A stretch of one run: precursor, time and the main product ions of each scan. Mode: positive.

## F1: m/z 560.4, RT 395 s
mz = np.array([117.2,159.0,172.3,221.9,222.1,228.0,241.1,288.9,290.9,301.2,326.2,372.2,425.9,498.9,514.7,526.8,533.2,560.2,560.3,560.4])
int = np.array([9,9,8,9,7,8,8,8,9,8,6,7,8,11,9,7,9,10,11,100])

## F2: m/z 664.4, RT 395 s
mz = np.array([133.1,188.1,205.2,227.0,259.0,259.9,268.8,321.9,362.9,363.0,418.9,428.4,430.9,627.9,646.4,660.4,661.4,661.5,662.0,662.5,664.4,664.8])
int = np.array([3,4,4,12,4,3,3,4,5,3,4,4,10,4,3,4,5,7,8,12,100,4])

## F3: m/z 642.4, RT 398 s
mz = np.array([210.1,221.1,227.0,267.1,314.2,374.9,379.9,380.3,402.3,425.1,430.9,507.1,516.8,574.9,585.4,599.4,620.1,639.4,639.9,640.3,640.4,642.4])
int = np.array([4,3,6,3,3,3,3,3,3,3,4,3,3,4,3,3,4,5,6,3,5,100])

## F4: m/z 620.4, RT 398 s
mz = np.array([159.0,197.0,217.1,222.1,240.9,277.1,308.8,327.8,336.0,346.2,352.1,362.9,396.3,430.9,488.8,583.4,584.4,614.1,618.4,618.6,620.4,620.8])
int = np.array([5,4,6,6,5,5,4,4,4,4,4,4,4,6,4,4,4,5,5,5,100,5])

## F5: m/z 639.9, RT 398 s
mz = np.array([174.0,177.1,184.9,201.0,225.2,226.9,272.2,311.3,320.9,364.9,367.1,399.3,430.9,441.8,447.4,550.3,554.6,568.7,613.6,620.1,632.0,639.9])
int = np.array([47,52,57,49,50,100,51,53,53,63,65,47,55,70,55,47,58,62,45,71,69,90])

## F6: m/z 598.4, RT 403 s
mz = np.array([69.2,79.9,139.1,242.1,305.5,309.2,333.2,396.8,447.3,463.9,521.3,550.4,562.4,569.3,587.9,590.3,594.5,595.4,596.1,596.4,598.0,598.4])
int = np.array([5,4,4,4,4,4,4,4,3,5,3,4,5,4,4,4,3,4,4,4,5,100])

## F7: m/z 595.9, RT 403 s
mz = np.array([102.1,123.1,166.6,226.9,232.1,241.6,268.3,288.9,347.8,375.3,494.6,525.3,531.8,538.6,576.0,582.4,585.0,587.4,592.9,593.4,593.8,595.9])
int = np.array([47,58,62,51,64,53,50,52,43,44,48,50,46,44,51,44,48,100,47,59,53,76])

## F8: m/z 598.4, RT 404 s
mz = np.array([141.6,226.9,227.0,285.2,288.9,380.3,430.9,461.3,483.4,566.9,576.1,576.4,587.9,595.3,595.4,595.9,595.9,596.4,596.6,598.1,598.4,598.5])
int = np.array([6,5,5,5,5,5,5,8,5,5,5,5,5,6,9,6,10,5,5,4,100,5])

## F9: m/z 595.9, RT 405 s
mz = np.array([216.9,220.1,227.0,242.9,252.9,253.9,297.3,325.2,336.9,358.3,415.8,430.9,456.8,457.9,516.5,555.5,587.9,592.8,595.7,595.9,596.2])
int = np.array([67,61,63,58,52,58,73,61,57,82,69,93,66,57,67,85,60,70,85,100,60])

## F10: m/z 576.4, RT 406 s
mz = np.array([159.0,188.1,226.9,238.9,249.1,254.1,288.9,320.2,358.3,371.2,430.9,439.2,442.9,490.8,509.8,512.4,573.8,573.9,574.4,576.0,576.4,576.5])
int = np.array([5,3,4,3,3,4,4,3,4,5,4,3,6,4,3,3,6,10,5,4,100,4])

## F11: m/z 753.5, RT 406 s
mz = np.array([47.5,159.0,182.9,201.0,215.7,275.9,312.9,388.6,388.9,391.8,433.4,441.3,447.2,709.4,710.4,711.4,712.4,716.5,749.5,750.5,751.5,753.5])
int = np.array([5,6,5,6,8,5,5,5,5,6,5,5,7,7,7,10,12,5,8,5,5,100])

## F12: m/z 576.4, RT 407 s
mz = np.array([133.1,144.1,199.1,210.1,227.0,253.3,320.2,437.9,442.9,449.9,507.1,565.4,565.9,569.1,572.1,573.3,573.4,573.9,574.0,574.4,576.0,576.4])
int = np.array([3,3,2,3,4,2,3,3,4,2,4,3,5,2,2,3,3,11,3,7,2,100])

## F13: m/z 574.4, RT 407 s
mz = np.array([63.5,159.0,162.5,184.1,221.1,227.0,232.1,288.9,367.9,378.6,380.8,404.9,482.6,540.4,559.4,562.3,565.4,565.9,566.4,566.9,574.0,574.4])
int = np.array([45,45,44,42,45,100,67,41,49,42,66,49,46,49,44,57,60,47,43,43,47,84])

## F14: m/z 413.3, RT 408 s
mz = np.array([129.1,133.1,163.1,179.0,300.2,301.1,321.0,347.2,352.3,371.2,371.3,372.2,410.5,411.3,411.3,411.5,413.3,413.4])
int = np.array([7,9,7,9,9,6,9,7,9,11,7,7,18,8,5,22,100,7])

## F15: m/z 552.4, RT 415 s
mz = np.array([76.7,135.1,214.2,272.2,377.3,413.3,414.9,418.9,421.7,461.7,477.2,483.2,525.3,526.6,533.1,534.1,539.5,543.9,547.7,550.5,550.6,552.4])
int = np.array([71,56,76,73,59,61,57,73,77,79,64,61,66,61,70,57,73,77,76,66,100,56])

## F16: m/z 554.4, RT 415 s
mz = np.array([127.2,221.1,222.0,243.9,254.9,256.6,269.9,281.9,282.9,329.2,420.9,425.4,478.2,525.3,543.4,550.7,551.8,552.3,552.4,554.1,554.2,554.4])
int = np.array([3,3,3,3,3,3,3,3,3,2,3,2,2,3,3,3,3,2,5,3,3,100])

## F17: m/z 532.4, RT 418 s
mz = np.array([156.6,159.0,227.0,291.2,329.3,331.2,336.8,336.9,341.3,348.1,385.2,395.7,446.8,477.8,485.1,512.2,521.9,529.4,529.9,530.4,532.4,532.6])
int = np.array([5,5,4,5,5,4,4,4,6,5,5,6,5,6,5,4,4,5,5,6,100,4])

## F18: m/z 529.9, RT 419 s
mz = np.array([133.1,166.1,212.1,226.9,232.0,232.1,242.9,255.2,276.2,282.6,289.2,336.2,458.4,459.4,485.4,494.8,509.4,521.4,526.3,527.8,529.9,530.1])
int = np.array([29,35,23,48,31,32,26,24,24,24,36,32,24,26,27,24,30,100,27,26,60,32])

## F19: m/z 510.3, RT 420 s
mz = np.array([188.1,224.9,226.9,270.3,330.2,331.2,363.8,371.2,373.2,415.8,439.2,442.9,463.8,475.3,495.4,499.4,507.3,507.9,508.6,510.2,510.3,510.6])
int = np.array([11,6,6,7,6,8,6,7,6,6,6,7,7,7,7,7,11,6,73,6,100,12])

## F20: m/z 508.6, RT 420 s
mz = np.array([108.0,155.0,158.1,166.9,210.6,254.1,262.9,280.0,306.9,308.9,312.3,358.3,373.2,381.2,413.3,440.1,442.9,447.3,456.7,466.8,494.5,508.6])
int = np.array([17,11,13,10,11,13,14,11,11,12,11,12,17,14,12,11,11,11,11,16,11,100])

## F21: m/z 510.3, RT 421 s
mz = np.array([156.2,166.1,197.2,219.6,221.1,227.0,301.1,357.1,402.3,413.3,474.3,479.7,496.4,499.4,499.9,507.2,507.3,507.9,508.6,510.3,510.4,510.6])
int = np.array([3,2,2,2,2,3,2,2,3,5,3,3,2,6,2,2,2,2,29,100,2,5])

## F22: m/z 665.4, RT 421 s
mz = np.array([159.0,199.1,277.2,334.3,346.8,362.9,397.2,413.3,415.3,449.3,450.3,465.2,475.3,485.4,492.4,492.5,498.9,554.3,576.4,661.4,663.5,665.4])
int = np.array([5,4,7,4,5,4,5,4,5,25,8,8,5,5,5,4,4,5,4,7,6,100])

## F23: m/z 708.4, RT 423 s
mz = np.array([144.6,201.0,226.9,227.9,232.1,280.0,332.8,372.9,388.2,413.1,413.3,413.4,414.3,429.2,494.6,537.3,705.5,705.6,706.5,706.8,708.4,708.6])
int = np.array([10,12,13,8,8,8,9,8,9,8,100,10,25,8,15,8,11,9,17,8,39,8])

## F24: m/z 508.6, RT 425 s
mz = np.array([71.5,159.0,166.1,185.9,226.9,254.1,257.3,260.9,270.3,284.3,320.9,371.2,413.3,414.8,422.2,439.1,451.3,473.0,474.8,505.4,508.6,508.8])
int = np.array([8,9,11,10,8,9,10,9,16,9,8,10,11,8,8,9,10,11,8,9,100,8])

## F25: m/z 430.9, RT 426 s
mz = np.array([64.0,93.1,97.9,121.0,159.0,170.2,227.0,228.0,235.1,245.1,252.9,294.9,299.0,320.9,360.7,374.3,428.2,428.4,428.4,429.2,429.3,431.2])
int = np.array([4,5,4,5,13,5,100,7,5,6,6,5,6,6,5,5,6,6,8,22,11,5])

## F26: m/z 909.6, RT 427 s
mz = np.array([160.0,227.0,269.0,306.2,361.9,362.9,367.0,398.9,421.9,488.1,495.6,498.9,505.3,522.6,523.6,551.5,566.9,634.9,770.8,880.6,905.5,909.6])
int = np.array([8,42,10,8,8,23,8,8,7,9,7,10,8,38,19,13,12,11,9,7,10,100])

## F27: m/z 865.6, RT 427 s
mz = np.array([66.4,76.9,184.9,227.0,252.9,320.9,362.9,388.9,393.3,394.3,413.3,474.6,524.1,534.7,547.7,592.8,621.4,696.4,831.6,861.6,863.9,865.6])
int = np.array([12,9,8,10,9,15,20,17,8,8,14,10,12,9,9,9,9,8,9,8,9,100])

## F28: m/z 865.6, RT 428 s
mz = np.array([75.0,227.0,317.9,320.9,362.9,386.9,390.3,430.9,458.8,477.3,490.7,566.9,592.8,660.8,728.8,729.8,769.7,808.6,823.2,862.0,865.6,865.7])
int = np.array([4,8,5,7,6,4,4,9,4,4,5,5,4,4,5,4,5,4,5,5,100,5])

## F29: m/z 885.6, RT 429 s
mz = np.array([48.7,227.0,322.8,362.9,413.3,430.9,494.6,495.3,495.6,496.3,496.6,496.9,498.9,522.2,549.1,594.6,770.9,821.6,881.6,882.6,883.2,885.6])
int = np.array([7,15,7,18,31,9,100,70,35,12,11,9,7,8,8,8,8,11,12,10,8,11])

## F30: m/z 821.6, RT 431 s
mz = np.array([159.0,226.9,264.9,271.0,337.2,413.3,414.3,427.3,430.2,430.9,432.4,448.9,475.5,485.3,509.6,515.9,524.8,644.9,769.6,786.5,818.5,821.6])
int = np.array([6,16,6,6,6,6,7,10,10,14,6,9,6,6,7,8,8,6,6,11,6,100])

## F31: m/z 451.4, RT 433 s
mz = np.array([135.1,159.0,171.1,226.9,246.7,259.5,318.2,333.2,385.2,387.2,390.8,413.3,414.3,431.1,449.3,451.4])
int = np.array([7,8,7,9,6,6,8,8,8,6,8,26,9,6,9,100])

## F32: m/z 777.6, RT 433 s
mz = np.array([159.0,168.1,201.0,202.0,227.0,294.9,311.2,362.9,373.2,420.9,430.9,442.3,448.9,494.6,500.9,502.0,518.8,522.6,640.7,774.6,774.9,777.6])
int = np.array([6,8,7,7,17,9,7,15,7,8,8,7,8,13,7,8,6,7,8,6,7,100])

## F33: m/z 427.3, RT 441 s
mz = np.array([99.7,119.3,133.1,159.0,198.1,227.0,286.8,288.9,294.9,301.2,310.8,357.1,358.2,385.2,424.3,424.5,425.2,425.4,425.5,427.1,427.3,427.3])
int = np.array([8,9,9,17,11,100,8,10,8,9,8,11,8,14,8,18,9,12,14,9,94,12])

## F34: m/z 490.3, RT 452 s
mz = np.array([222.9,227.0,230.9,263.1,270.3,284.3,289.0,295.3,316.8,323.0,353.1,357.2,362.9,375.2,377.9,393.1,413.3,435.4,465.8,488.3,490.3,490.3])
int = np.array([42,52,43,58,43,43,46,41,50,57,39,69,61,44,50,39,47,54,69,100,90,42])

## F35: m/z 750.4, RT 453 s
mz = np.array([159.0,197.1,215.2,227.0,346.9,355.8,362.9,593.8,653.3,653.4,693.3,694.3,694.4,695.3,708.4,709.4,710.4,711.4,712.4,713.4,731.4,750.4])
int = np.array([5,3,3,17,3,3,8,3,4,3,3,3,3,3,3,100,34,52,25,7,3,3])

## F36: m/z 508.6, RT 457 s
mz = np.array([125.2,129.0,159.0,184.9,226.9,276.0,284.3,284.3,306.9,310.3,310.9,312.3,332.7,397.1,428.2,440.0,446.4,468.2,474.3,478.5,492.6,508.6])
int = np.array([5,6,5,5,8,5,5,5,6,5,4,5,5,5,5,5,5,5,5,5,5,100])

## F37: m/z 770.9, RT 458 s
mz = np.array([118.6,147.1,159.0,226.9,227.0,229.0,301.0,356.9,362.9,380.8,430.9,431.9,432.9,498.9,566.9,567.9,634.9,669.9,702.2,702.9,767.5,770.8])
int = np.array([10,11,27,100,15,11,10,10,27,11,28,10,11,60,27,18,22,13,10,14,14,23])

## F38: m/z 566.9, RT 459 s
mz = np.array([58.9,93.8,145.7,159.0,162.0,227.0,228.0,229.0,294.9,295.9,323.1,362.9,388.9,430.8,430.9,466.5,498.9,523.5,524.3,533.3,551.4,566.6])
int = np.array([9,8,11,40,11,100,9,9,35,9,10,60,9,9,36,9,21,11,12,8,10,12])

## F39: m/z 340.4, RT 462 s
mz = np.array([83.0,88.1,95.1,135.0,155.2,227.1,273.1,298.3,299.3,322.3,338.1,338.3,340.2,340.4,340.5])
int = np.array([11,8,10,9,8,8,8,10,7,8,8,20,14,100,8])

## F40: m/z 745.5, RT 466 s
mz = np.array([159.0,161.6,168.1,201.0,213.1,226.9,252.9,318.2,362.9,371.2,387.2,405.1,430.9,442.3,503.3,524.8,540.9,608.9,709.4,710.4,745.4,745.5])
int = np.array([6,4,4,6,4,11,4,4,7,4,5,4,4,5,5,4,4,4,100,8,10,12])

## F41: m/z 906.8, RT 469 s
mz = np.array([159.0,184.1,185.1,188.1,227.0,228.0,231.1,242.9,252.9,302.2,362.9,427.3,430.9,498.9,565.1,571.2,634.9,635.2,648.3,702.9,770.9,861.3])
int = np.array([14,8,10,8,100,8,9,8,8,8,8,7,22,14,7,8,27,7,7,15,13,8])

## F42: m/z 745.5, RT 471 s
mz = np.array([160.0,169.0,184.9,211.1,227.0,421.2,440.2,463.0,472.9,545.3,560.3,615.4,616.4,653.3,693.4,709.4,710.4,743.4,743.5,745.4,745.5,745.9])
int = np.array([6,6,6,6,15,6,6,6,8,6,6,31,14,8,10,100,7,6,9,9,28,7])

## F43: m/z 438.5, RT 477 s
mz = np.array([212.2,214.3,216.9,221.4,243.3,252.9,253.9,265.5,271.3,294.1,295.9,301.2,370.8,371.2,376.3,394.3,436.5,438.2,438.3,438.3,438.4,438.5])
int = np.array([2,2,2,2,2,2,2,2,2,2,2,2,2,8,2,2,2,2,4,2,3,100])

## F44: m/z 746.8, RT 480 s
mz = np.array([201.0,227.0,268.9,270.4,320.9,354.9,386.8,388.9,390.9,417.2,442.9,446.9,472.9,519.3,653.3,693.4,709.4,709.5,710.4,711.4,724.0,746.9])
int = np.array([7,24,6,5,8,6,6,6,6,7,6,8,8,6,6,13,100,8,37,10,5,20])

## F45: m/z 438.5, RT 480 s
mz = np.array([140.2,151.9,186.2,188.0,214.3,226.9,235.1,236.9,242.3,254.9,266.1,301.2,346.8,357.2,371.2,372.2,372.9,373.2,394.9,410.5,436.4,438.5])
int = np.array([2,1,1,2,2,1,2,2,2,2,2,2,2,1,6,2,2,2,2,2,2,100])

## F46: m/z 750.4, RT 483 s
mz = np.array([159.0,196.3,200.9,218.9,227.0,294.9,320.9,342.8,371.2,423.8,523.2,709.4,710.4,711.4,711.7,712.4,725.5,746.8,747.6,747.8,748.6,750.5])
int = np.array([5,5,6,5,16,6,9,7,6,6,5,100,56,56,6,17,6,19,10,9,9,7])

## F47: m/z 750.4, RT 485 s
mz = np.array([159.0,227.0,362.9,369.3,379.9,386.9,430.9,447.9,475.0,512.2,683.4,709.4,709.6,710.4,711.4,712.4,713.4,746.9,747.6,747.8,748.6,748.9])
int = np.array([7,8,6,5,6,5,7,5,5,5,7,100,5,48,52,35,5,9,8,9,5,6])

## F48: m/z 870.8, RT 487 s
mz = np.array([159.0,227.0,228.0,280.0,362.9,386.2,400.8,405.0,413.2,430.9,431.9,439.5,443.0,468.8,498.9,566.9,634.9,702.9,736.9,737.2,817.8,867.6])
int = np.array([15,100,10,11,23,10,11,12,11,16,15,10,9,11,10,13,23,12,10,11,9,12])

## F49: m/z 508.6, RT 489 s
mz = np.array([82.3,159.0,226.9,256.3,270.3,271.3,277.0,284.3,310.4,316.8,371.2,372.2,406.7,439.2,442.2,464.5,465.7,471.0,505.3,506.6,508.2,508.6])
int = np.array([4,8,7,5,4,4,4,13,4,4,7,4,4,8,5,5,4,4,4,4,5,100])

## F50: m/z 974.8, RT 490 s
mz = np.array([93.1,159.0,160.1,226.9,228.9,259.2,294.9,349.6,362.9,363.0,400.8,430.9,438.5,566.9,634.9,635.9,643.2,702.9,770.9,771.9,838.8,970.7])
int = np.array([10,11,11,100,9,11,20,9,41,10,10,26,13,14,18,9,9,26,11,14,18,10])

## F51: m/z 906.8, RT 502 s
mz = np.array([93.3,159.0,190.0,226.9,249.1,268.8,294.9,305.1,362.9,363.9,368.2,412.8,413.9,430.9,524.8,566.9,634.9,702.9,770.9,771.9,838.8,903.6])
int = np.array([8,13,8,100,8,9,16,8,40,10,9,8,8,15,11,17,26,14,35,12,10,10])

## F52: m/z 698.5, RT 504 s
mz = np.array([159.0,174.4,206.4,227.0,236.2,294.9,311.3,314.2,359.2,360.9,362.9,426.2,430.9,431.9,498.9,566.5,566.9,634.9,660.4,665.9,694.9,698.5])
int = np.array([11,10,10,100,10,13,12,9,9,10,31,12,51,9,29,9,26,12,10,9,9,16])

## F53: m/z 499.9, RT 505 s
mz = np.array([91.0,96.0,96.2,159.0,180.5,184.9,210.1,226.9,227.0,228.0,230.9,251.0,258.3,294.9,320.9,362.9,387.2,388.9,432.9,496.6,497.3,497.6])
int = np.array([10,6,7,29,6,6,8,7,100,5,6,5,6,15,7,22,5,10,6,18,7,6])

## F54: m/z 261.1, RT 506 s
mz = np.array([136.5,158.4,179.0,179.1,189.0,191.0,194.0,218.1,222.3,236.4,241.1,256.6,258.3,258.7,259.0,259.1,259.2,259.3,261.1,261.5])
int = np.array([6,6,6,7,6,6,6,7,5,7,6,7,7,5,5,6,6,12,100,7])

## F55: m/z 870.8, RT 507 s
mz = np.array([157.3,159.0,227.0,352.9,362.9,376.9,381.2,413.1,430.9,432.9,447.9,466.2,482.5,498.9,566.9,600.9,634.9,652.8,670.9,702.9,719.8,867.6])
int = np.array([12,17,100,9,37,8,10,9,23,12,9,8,10,16,14,10,8,9,10,10,11,10])

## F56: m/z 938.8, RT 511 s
mz = np.array([91.0,159.0,174.4,227.0,228.0,308.9,362.9,391.8,430.9,446.9,498.9,566.9,626.8,634.9,635.0,635.9,702.9,770.9,781.4,838.8,934.8,936.6])
int = np.array([11,18,11,100,9,9,30,10,19,9,14,24,9,23,9,9,18,10,9,10,10,10])

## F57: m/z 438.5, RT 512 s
mz = np.array([150.9,185.9,187.1,201.2,214.3,218.9,230.9,232.9,240.2,242.2,242.3,360.3,371.2,389.2,406.2,410.6,415.8,436.5,438.2,438.2,438.4,438.5])
int = np.array([4,4,3,4,4,4,4,4,4,4,7,4,6,8,4,4,4,4,3,4,4,100])

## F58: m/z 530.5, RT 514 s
mz = np.array([91.0,133.1,134.5,158.7,159.0,218.0,227.0,241.1,249.2,343.2,355.8,362.9,430.9,463.2,495.8,498.9,510.0,522.4,528.5,530.3,530.4,530.5])
int = np.array([3,3,3,3,9,3,45,3,3,3,3,7,5,3,3,3,3,3,5,4,5,100])

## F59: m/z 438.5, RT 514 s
mz = np.array([71.0,200.9,206.9,232.9,270.2,283.0,305.0,321.9,368.8,369.2,371.2,372.2,394.4,420.0,433.8,434.7,438.3,438.5])
int = np.array([4,3,4,3,3,5,4,5,3,4,3,3,4,5,3,4,7,100])

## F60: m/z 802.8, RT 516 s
mz = np.array([145.1,146.1,159.0,198.0,201.0,216.9,227.0,266.0,295.1,326.4,362.9,404.9,430.9,431.0,463.2,498.9,499.5,566.9,634.9,703.9,758.7,802.9])
int = np.array([10,12,8,9,10,8,100,9,13,11,30,13,28,10,9,19,8,9,12,9,11,10])

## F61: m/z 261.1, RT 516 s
mz = np.array([50.4,62.8,65.6,68.2,87.3,143.0,162.1,179.0,181.0,188.2,189.0,189.4,215.1,215.1,227.9,251.4,259.1,259.3,261.0,261.1,261.1,261.4])
int = np.array([5,6,6,6,4,6,4,5,5,5,6,5,4,4,5,5,8,8,4,6,100,5])

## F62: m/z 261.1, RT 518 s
mz = np.array([74.4,95.1,106.1,127.8,140.2,157.6,178.1,179.0,179.4,180.9,189.0,199.0,217.1,224.2,232.9,244.9,258.3,259.0,259.1,259.2,259.3,261.1])
int = np.array([7,6,8,6,6,7,6,8,6,8,9,8,9,6,7,7,7,11,7,7,6,100])

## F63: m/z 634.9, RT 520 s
mz = np.array([109.4,135.1,157.1,158.8,159.0,177.7,188.6,227.0,228.0,229.1,257.2,294.9,294.9,362.9,430.9,499.1,566.9,568.9,615.1,619.0,631.4,632.4])
int = np.array([8,6,7,7,34,7,7,100,6,7,7,6,10,50,56,7,8,7,7,7,9,8])

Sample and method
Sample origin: Cyanobacteria
Mass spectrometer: maXis
Preparation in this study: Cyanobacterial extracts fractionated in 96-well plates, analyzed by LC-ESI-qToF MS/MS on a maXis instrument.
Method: LC-ESI-qToF MS/MS, maXis
Study: Cyanobacteria
Repository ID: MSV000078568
